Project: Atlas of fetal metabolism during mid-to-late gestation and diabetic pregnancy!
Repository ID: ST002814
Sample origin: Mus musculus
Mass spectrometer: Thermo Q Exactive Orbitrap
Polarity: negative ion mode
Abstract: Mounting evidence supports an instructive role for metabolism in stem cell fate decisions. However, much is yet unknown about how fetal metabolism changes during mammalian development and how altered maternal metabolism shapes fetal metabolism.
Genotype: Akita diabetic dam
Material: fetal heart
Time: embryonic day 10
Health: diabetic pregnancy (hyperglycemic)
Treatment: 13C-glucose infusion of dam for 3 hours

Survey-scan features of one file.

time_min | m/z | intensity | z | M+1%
0.39 | 184.9863 | 3.8e4 | - | -
0.44 | 182.9568 | 1.3e5 | - | -
0.61 | 182.9879 | 1.1e5 | - | -
0.61 | 94.9696 | 1.3e4 | - | -
0.84 | 182.9823 | 3.7e4 | - | -
0.90 | 182.8968 | 1.3e5 | - | -
0.90 | 183.0269 | 7.3e4 | - | -
0.96 | 183.0012 | 2.6e4 | - | -
0.96 | 166.0463 | 2.5e4 | - | -
1.01 | 182.9390 | 4.6e4 | - | -
1.01 | 167.0530 | 2.5e4 | - | -
1.07 | 232.9246 | 2.0e4 | - | -
1.07 | 94.9918 | 1.8e4 | - | -
1.12 | 182.9319 | 5.2e4 | - | -
1.12 | 165.9982 | 2.2e4 | - | -
1.12 | 184.9310 | 2.0e4 | - | -
1.12 | 114.9353 | 1.3e4 | - | -
1.18 | 166.0612 | 2.6e4 | - | -
1.18 | 343.0637 | 1.7e4 | - | -
1.29 | 182.9362 | 1.0e5 | - | -
1.29 | 185.0287 | 4.3e4 | - | -
1.45 | 764.5249 | 3.1e5 | - | -
1.49 | 77.4770 | 3.3e5 | - | -
1.49 | 667.2820 | 3.2e5 | - | -
1.49 | 538.4120 | 3.1e5 | - | -
1.49 | 762.5090 | 2.4e5 | - | -
1.54 | 223.0282 | 3.5e5 | - | -
1.54 | 333.1375 | 3.4e5 | - | -
1.54 | 327.2539 | 2.7e5 | - | -
1.58 | 790.5261 | 3.0e5 | - | -
1.58 | 277.1446 | 3.0e5 | - | -
1.58 | 147.0808 | 2.8e5 | - | -
1.63 | 285.2432 | 3.4e5 | - | -
1.63 | 322.2396 | 3.4e5 | - | -
1.63 | 428.1843 | 3.3e5 | - | -
1.63 | 183.0105 | 3.0e5 | - | -
1.63 | 871.4684 | 2.8e5 | - | -
1.63 | 444.1664 | 2.6e5 | - | -
1.68 | 346.1775 | 3.5e5 | - | -
1.72 | 524.2782 | 3.4e5 | - | -
